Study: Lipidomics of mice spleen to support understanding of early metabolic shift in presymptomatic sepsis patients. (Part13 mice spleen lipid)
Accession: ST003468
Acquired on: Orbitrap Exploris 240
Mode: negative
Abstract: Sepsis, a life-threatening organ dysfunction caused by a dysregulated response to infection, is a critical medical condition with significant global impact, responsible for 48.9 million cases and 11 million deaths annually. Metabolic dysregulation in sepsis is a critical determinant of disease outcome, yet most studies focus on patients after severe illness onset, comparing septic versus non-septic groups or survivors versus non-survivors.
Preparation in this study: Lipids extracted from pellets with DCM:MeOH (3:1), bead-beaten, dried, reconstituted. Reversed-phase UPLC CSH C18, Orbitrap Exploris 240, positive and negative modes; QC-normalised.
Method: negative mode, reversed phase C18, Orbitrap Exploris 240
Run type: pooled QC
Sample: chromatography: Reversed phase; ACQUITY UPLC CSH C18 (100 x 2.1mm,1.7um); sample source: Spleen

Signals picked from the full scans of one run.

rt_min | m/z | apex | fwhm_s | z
14.33 | 1276.212 | 5.0e5 | 5 | -
14.33 | 1382.216 | 3.1e5 | 19 | -
14.34 | 1307.277 | 1.3e6 | 3 | 1
14.36 | 1343.160 | 4.9e5 | 12 | -
14.36 | 1227.220 | 3.4e5 | 7 | -
14.38 | 1422.174 | 1.1e6 | 12 | 1
14.38 | 1344.162 | 7.6e5 | 8 | 1
14.38 | 1435.216 | 4.0e5 | 12 | 1
14.39 | 1384.277 | 5.0e5 | 4 | 1
14.39 | 791.536 | 4.0e5 | 3 | -
14.40 | 709.609 | 2.5e6 | 4 | 1
14.40 | 760.607 | 1.1e6 | 4 | 1
14.40 | 781.507 | 3.8e5 | 3 | -
14.40 | 771.479 | 3.4e5 | 3 | -
14.41 | 1421.171 | 8.4e5 | 12 | -
14.41 | 1373.160 | 5.1e5 | 14 | 1
14.41 | 1355.288 | 4.9e5 | 9 | 1
14.41 | 1287.190 | 3.9e5 | 6 | 1
14.42 | 846.659 | 1.3e6 | 4 | 1
14.42 | 656.575 | 7.6e5 | 4 | 1
14.42 | 873.676 | 4.1e5 | 3 | 1
14.43 | 924.674 | 1.3e6 | 4 | 1
14.43 | 1225.226 | 6.1e5 | 4 | 1
14.43 | 992.660 | 4.5e5 | 3 | 1
14.43 | 1223.224 | 3.6e5 | 5 | 1
14.44 | 1253.213 | 1.7e6 | 24 | -
14.44 | 1302.244 | 5.9e5 | 5 | 1
14.45 | 1457.202 | 1.7e6 | 45 | -
14.45 | 1422.340 | 1.6e6 | 5 | 1
14.45 | 877.215 | 1.1e6 | 5 | 1
14.45 | 1264.141 | 6.8e5 | 8 | 1
14.45 | 1194.228 | 6.0e5 | 4 | -
14.45 | 878.137 | 3.2e5 | 5 | -
14.45 | 1494.259 | 3.2e5 | 6 | -
14.46 | 1464.331 | 3.2e6 | 4 | 1
14.46 | 1101.271 | 3.1e6 | 3 | 1
14.46 | 1099.272 | 2.8e6 | 4 | 1
14.46 | 1458.203 | 2.6e6 | 21 | 1
14.46 | 1463.332 | 2.2e6 | 4 | -
14.46 | 1175.286 | 1.9e6 | 3 | 1
14.46 | 965.194 | 1.9e6 | 5 | -
14.46 | 966.194 | 1.9e6 | 5 | 1
14.46 | 1370.151 | 1.9e6 | 28 | 1
14.46 | 203.087 | 1.6e6 | 5 | -
14.46 | 1173.289 | 1.4e6 | 4 | 1
14.46 | 298.046 | 1.4e6 | 4 | -
14.46 | 1396.528 | 1.3e6 | 3 | 1
14.46 | 299.043 | 1.2e6 | 3 | -
14.46 | 1395.573 | 1.1e6 | 3 | 1
14.46 | 1025.252 | 1.0e6 | 5 | 1
14.46 | 875.144 | 8.7e5 | 6 | 1
14.46 | 803.196 | 7.6e5 | 5 | 1
14.46 | 1399.524 | 7.0e5 | 3 | -
14.46 | 1408.323 | 5.8e5 | 4 | 1
14.46 | 349.343 | 4.9e5 | 3 | -
14.46 | 1174.207 | 4.3e5 | 5 | -
14.46 | 349.093 | 3.7e5 | 3 | -
14.46 | 206.997 | 3.7e5 | 3 | -
14.46 | 514.893 | 3.7e5 | 6 | -
14.46 | 339.200 | 3.5e5 | 19 | -
14.47 | 1233.256 | 3.1e6 | 6 | 1
14.47 | 1367.149 | 1.7e6 | 36 | 1
14.47 | 1421.347 | 1.0e6 | 5 | -
14.47 | 203.074 | 6.9e5 | 4 | -
14.47 | 951.231 | 6.5e5 | 5 | 1
14.47 | 1475.215 | 6.5e5 | 9 | -
14.47 | 1430.332 | 4.7e5 | 5 | 1
14.47 | 1451.264 | 4.1e5 | 6 | -
14.47 | 227.493 | 3.4e5 | 3 | -
14.47 | 226.966 | 3.1e5 | 5 | -
14.48 | 1462.203 | 1.1e6 | 42 | 1
14.48 | 1477.206 | 9.5e5 | 8 | 1
14.49 | 1484.235 | 5.2e5 | 9 | 1
14.49 | 1495.267 | 3.9e5 | 6 | -
14.50 | 1474.210 | 5.3e5 | 8 | -
14.51 | 1476.213 | 9.6e5 | 9 | -
14.56 | 1285.193 | 1.7e6 | 8 | 1
14.56 | 1361.209 | 1.1e6 | 7 | 1
14.56 | 1283.193 | 9.3e5 | 10 | 1
14.56 | 1384.108 | 4.1e5 | 3 | 1
14.57 | 1315.205 | 3.5e5 | 9 | 1
14.57 | 1426.169 | 3.0e5 | 5 | -
14.58 | 694.635 | 1.0e6 | 3 | 1
14.58 | 1313.199 | 9.8e5 | 6 | -
14.58 | 1454.259 | 3.3e5 | 8 | 1
14.59 | 1163.163 | 1.1e6 | 6 | 1
14.59 | 1254.213 | 8.2e5 | 23 | 1
14.59 | 1351.231 | 5.8e5 | 5 | 1
14.59 | 1360.266 | 3.9e5 | 5 | -
14.59 | 1205.172 | 3.0e5 | 8 | -
14.59 | 1330.175 | 3.0e5 | 5 | 1
14.60 | 1332.306 | 9.6e5 | 5 | 1
14.60 | 1116.212 | 9.4e5 | 7 | 1
14.60 | 1331.305 | 7.1e5 | 5 | -
14.60 | 1332.172 | 5.6e5 | 5 | 1
14.60 | 1259.343 | 4.4e5 | 3 | 1
14.61 | 1426.340 | 6.7e5 | 4 | 1
14.61 | 1425.339 | 4.4e5 | 5 | -
14.62 | 1097.201 | 2.9e6 | 6 | 1
14.62 | 1027.161 | 1.3e6 | 10 | 1
14.62 | 1025.161 | 1.3e6 | 9 | -
14.62 | 1381.306 | 8.5e5 | 3 | 1
14.62 | 1342.197 | 6.6e5 | 5 | -
14.62 | 1345.191 | 4.6e5 | 3 | -
14.62 | 1350.233 | 4.3e5 | 5 | -
14.63 | 1225.226 | 8.9e5 | 5 | 1
14.63 | 1301.244 | 6.8e5 | 6 | 1
14.63 | 1223.228 | 5.8e5 | 6 | 1
14.68 | 680.620 | 1.8e6 | 4 | 1
14.68 | 203.074 | 3.5e5 | 5 | -
14.68 | 1405.233 | 3.1e5 | 13 | 1
14.69 | 1486.354 | 3.3e6 | 4 | 1
14.69 | 240.059 | 3.1e6 | 4 | 1
14.69 | 202.079 | 3.0e6 | 5 | 1
14.69 | 1174.290 | 2.7e6 | 3 | 1
14.69 | 241.056 | 2.4e6 | 4 | -
14.69 | 387.097 | 1.5e6 | 4 | 1
14.69 | 298.047 | 1.1e6 | 4 | -
14.69 | 951.233 | 9.6e5 | 4 | 1
14.69 | 299.043 | 9.3e5 | 4 | -
14.69 | 203.087 | 9.0e5 | 5 | -
14.69 | 1471.120 | 8.9e5 | 3 | 2
14.69 | 1248.306 | 8.4e5 | 4 | 1
14.69 | 1099.273 | 7.9e5 | 4 | 1
14.69 | 877.214 | 7.7e5 | 5 | -
14.69 | 878.215 | 7.1e5 | 4 | 1
14.69 | 378.918 | 6.9e5 | 12 | -
14.69 | 1469.611 | 6.6e5 | 3 | 1
14.69 | 1483.342 | 6.4e5 | 3 | 1
14.69 | 1247.305 | 6.3e5 | 4 | -
14.69 | 310.931 | 6.1e5 | 11 | -
14.69 | 1025.250 | 5.1e5 | 4 | 1
14.69 | 446.905 | 3.8e5 | 7 | -
14.69 | 206.997 | 3.7e5 | 3 | -
14.69 | 367.848 | 3.7e5 | 3 | 2
14.69 | 1482.342 | 3.5e5 | 4 | -
14.69 | 670.591 | 3.4e5 | 4 | -
14.69 | 1495.360 | 3.4e5 | 4 | 1
14.69 | 791.143 | 3.1e5 | 6 | -
14.70 | 1173.289 | 2.2e6 | 5 | -
14.70 | 1313.180 | 7.8e5 | 3 | 1
14.70 | 1381.222 | 5.1e5 | 39 | -
14.70 | 1224.130 | 4.1e5 | 5 | -
14.70 | 789.144 | 3.9e5 | 6 | -
14.70 | 1265.141 | 3.1e5 | 4 | -
14.75 | 1285.193 | 7.2e5 | 10 | -
14.75 | 1499.159 | 4.5e5 | 16 | -
14.75 | 1452.261 | 3.9e5 | 8 | 1
14.77 | 1314.205 | 3.1e5 | 8 | -
14.80 | 1433.212 | 3.0e5 | 10 | 1
14.82 | 1173.289 | 1.1e6 | 5 | 1
14.82 | 567.088 | 3.8e5 | 5 | 1
14.83 | 1225.226 | 1.0e6 | 5 | 1
14.83 | 1301.245 | 8.0e5 | 8 | 1
14.83 | 1223.228 | 6.2e5 | 8 | 1
14.83 | 1278.300 | 4.3e5 | 4 | 1
14.83 | 1277.299 | 3.1e5 | 4 | -
14.84 | 875.144 | 1.0e6 | 6 | -
14.84 | 1416.227 | 7.9e5 | 3 | 1
14.84 | 1426.249 | 5.3e5 | 3 | 1
14.84 | 1414.228 | 4.2e5 | 3 | 1
14.84 | 894.155 | 3.9e5 | 9 | -
14.84 | 1406.196 | 3.7e5 | 3 | 1
14.85 | 1085.128 | 1.6e6 | 7 | 1
14.85 | 1026.163 | 1.3e6 | 7 | -
14.85 | 1175.179 | 1.3e6 | 6 | 1
14.85 | 803.105 | 9.3e5 | 5 | 1
14.85 | 876.145 | 9.2e5 | 5 | 1
14.85 | 1286.194 | 6.8e5 | 10 | -
14.85 | 1405.326 | 5.3e5 | 3 | 1
14.85 | 1444.184 | 5.3e5 | 18 | -
14.85 | 1283.194 | 5.1e5 | 10 | -
14.85 | 311.169 | 4.6e5 | 98 | -
14.85 | 1313.205 | 4.4e5 | 8 | -
14.85 | 789.144 | 3.9e5 | 5 | 1
14.85 | 1335.363 | 3.8e5 | 3 | 1
14.85 | 1379.227 | 3.7e5 | 47 | -
14.85 | 895.154 | 3.5e5 | 7 | -
14.85 | 1288.192 | 3.2e5 | 9 | 1
14.85 | 1180.175 | 3.1e5 | 6 | 1
14.86 | 1439.192 | 9.4e5 | 22 | 1
14.86 | 1089.125 | 7.2e5 | 7 | 1
14.86 | 1455.318 | 5.7e5 | 3 | 1
14.86 | 1029.159 | 4.8e5 | 8 | 1
14.86 | 995.077 | 3.2e5 | 7 | -
14.88 | 241.056 | 8.4e5 | 4 | -
14.88 | 951.233 | 7.1e5 | 4 | 1
14.88 | 1321.328 | 3.9e5 | 4 | 1
14.89 | 225.025 | 3.3e6 | 4 | -
14.89 | 240.059 | 1.1e6 | 4 | 1
14.89 | 1248.306 | 9.7e5 | 4 | 1
14.89 | 298.047 | 8.5e5 | 4 | -
14.89 | 1488.287 | 7.1e5 | 12 | 1
14.89 | 1247.307 | 6.8e5 | 5 | -
14.89 | 1025.252 | 5.5e5 | 5 | 1
14.89 | 299.043 | 5.0e5 | 4 | 1
14.91 | 1337.268 | 3.3e6 | 17 | 1
14.92 | 684.606 | 8.9e5 | 5 | 1
14.93 | 1443.187 | 8.4e5 | 22 | -
14.93 | 711.625 | 3.9e5 | 4 | 1
14.96 | 1451.262 | 3.3e5 | 9 | 1
14.97 | 1301.244 | 4.7e5 | 5 | 1
14.97 | 1165.260 | 3.0e5 | 5 | 1
14.98 | 461.116 | 7.2e5 | 6 | 1
14.98 | 1225.226 | 4.5e5 | 5 | 1
14.98 | 1223.228 | 3.5e5 | 5 | 1
15.00 | 1382.220 | 4.1e5 | 41 | 1
15.07 | 743.139 | 2.1e6 | 9 | 1
15.08 | 224.027 | 2.5e6 | 3 | 1
15.08 | 297.047 | 2.4e6 | 3 | -
15.08 | 225.025 | 2.0e6 | 3 | -
15.08 | 240.059 | 6.4e5 | 5 | -
15.08 | 1322.329 | 5.9e5 | 4 | 1
15.08 | 1025.252 | 5.1e5 | 4 | 1
15.08 | 241.056 | 4.7e5 | 5 | -
15.08 | 298.047 | 4.7e5 | 4 | -
15.08 | 1321.329 | 4.4e5 | 5 | -
15.08 | 965.194 | 4.2e5 | 17 | -
15.08 | 966.195 | 4.1e5 | 15 | 1
15.08 | 696.651 | 3.3e5 | 4 | 1
15.08 | 1396.351 | 3.0e5 | 5 | 1
15.09 | 1277.301 | 8.4e5 | 7 | 1
15.09 | 1280.300 | 8.4e5 | 7 | -
15.09 | 1487.288 | 4.8e5 | 14 | -
15.09 | 1101.271 | 4.6e5 | 5 | 1
15.09 | 1380.226 | 4.4e5 | 41 | -
15.09 | 1099.272 | 3.9e5 | 5 | 1
15.09 | 299.043 | 3.4e5 | 3 | -
15.12 | 1279.300 | 1.1e6 | 7 | -
15.12 | 1281.300 | 5.5e5 | 7 | -
15.18 | 1471.961 | 5.5e5 | 7 | 1
15.19 | 1421.949 | 8.2e5 | 4 | 1
15.23 | 1447.964 | 2.7e6 | 5 | 1
15.23 | 1469.946 | 5.7e5 | 4 | 1
15.25 | 1427.319 | 3.4e5 | 11 | 1
15.26 | 239.060 | 3.3e6 | 5 | -
15.26 | 297.047 | 1.3e6 | 4 | -
15.26 | 1025.162 | 6.3e5 | 6 | 1
15.26 | 241.056 | 3.3e5 | 5 | -
15.26 | 1099.272 | 3.0e5 | 5 | 1
15.27 | 313.078 | 2.2e6 | 5 | 1
15.27 | 224.027 | 1.7e6 | 4 | 1
15.27 | 225.025 | 1.4e6 | 3 | -
15.27 | 240.058 | 4.4e5 | 4 | 1
15.30 | 1473.980 | 5.9e5 | 5 | 1
15.42 | 1423.964 | 4.1e5 | 5 | 1
15.44 | 239.060 | 2.0e6 | 5 | -
15.44 | 313.078 | 1.4e6 | 5 | 1
15.44 | 224.027 | 1.1e6 | 4 | 1
15.44 | 297.047 | 9.1e5 | 4 | -
15.44 | 225.025 | 7.9e5 | 4 | -
15.44 | 240.058 | 3.0e5 | 4 | 1
15.46 | 1449.980 | 1.6e6 | 5 | 1
15.47 | 1471.962 | 4.0e5 | 5 | 1
15.49 | 1475.995 | 6.4e5 | 5 | 1
15.59 | 224.027 | 6.2e5 | 4 | 1
15.59 | 297.047 | 5.8e5 | 4 | -
15.59 | 225.025 | 4.5e5 | 4 | -
15.67 | 1451.996 | 7.2e5 | 5 | 1
15.71 | 1478.011 | 3.1e5 | 5 | 1
15.74 | 223.028 | 2.7e6 | 4 | -
15.74 | 224.027 | 3.7e5 | 4 | 1
15.88 | 223.028 | 1.7e6 | 4 | -
20.97 | 306.919 | 3.7e5 | 160 | -
20.97 | 238.932 | 3.0e5 | 248 | -
21.00 | 439.888 | 4.8e5 | 7 | -
21.01 | 235.926 | 1.0e6 | 9 | 1
21.01 | 371.901 | 4.9e5 | 8 | -
21.01 | 430.928 | 4.1e5 | 7 | 1
21.01 | 566.903 | 3.7e5 | 7 | -
21.01 | 702.877 | 3.3e5 | 5 | 1
21.01 | 507.876 | 3.2e5 | 5 | -
21.01 | 643.850 | 3.2e5 | 5 | -
21.02 | 248.960 | 1.9e6 | 9 | 1
21.02 | 316.948 | 1.8e6 | 8 | 1
21.02 | 384.935 | 1.3e6 | 7 | 1
21.02 | 452.922 | 1.2e6 | 7 | 1
21.02 | 520.910 | 1.2e6 | 6 | 1
21.02 | 362.941 | 1.2e6 | 8 | 1
21.02 | 588.897 | 1.2e6 | 5 | 1
21.02 | 294.953 | 8.2e5 | 9 | -
21.02 | 656.885 | 7.2e5 | 5 | 1
21.02 | 724.872 | 6.0e5 | 5 | 1
21.02 | 792.859 | 4.2e5 | 5 | 1
21.02 | 672.859 | 4.2e5 | 5 | -
21.02 | 634.890 | 3.6e5 | 6 | 1
21.02 | 536.884 | 3.5e5 | 7 | -
21.02 | 498.915 | 3.2e5 | 7 | 1
21.02 | 468.896 | 3.1e5 | 6 | -
21.03 | 202.079 | 9.6e5 | 8 | 1
21.03 | 226.966 | 8.5e5 | 11 | 1
21.03 | 514.893 | 5.4e5 | 8 | 1
21.03 | 604.871 | 5.0e5 | 5 | -
21.03 | 650.867 | 4.8e5 | 7 | 1
21.03 | 718.854 | 4.3e5 | 7 | 1
21.03 | 786.841 | 3.8e5 | 6 | 1
21.03 | 808.834 | 3.1e5 | 5 | -
21.03 | 854.829 | 3.1e5 | 5 | 1
21.04 | 378.918 | 6.6e5 | 11 | -
21.04 | 582.880 | 5.7e5 | 7 | -
21.04 | 446.905 | 4.2e5 | 10 | -
21.09 | 310.931 | 3.6e5 | 17 | -
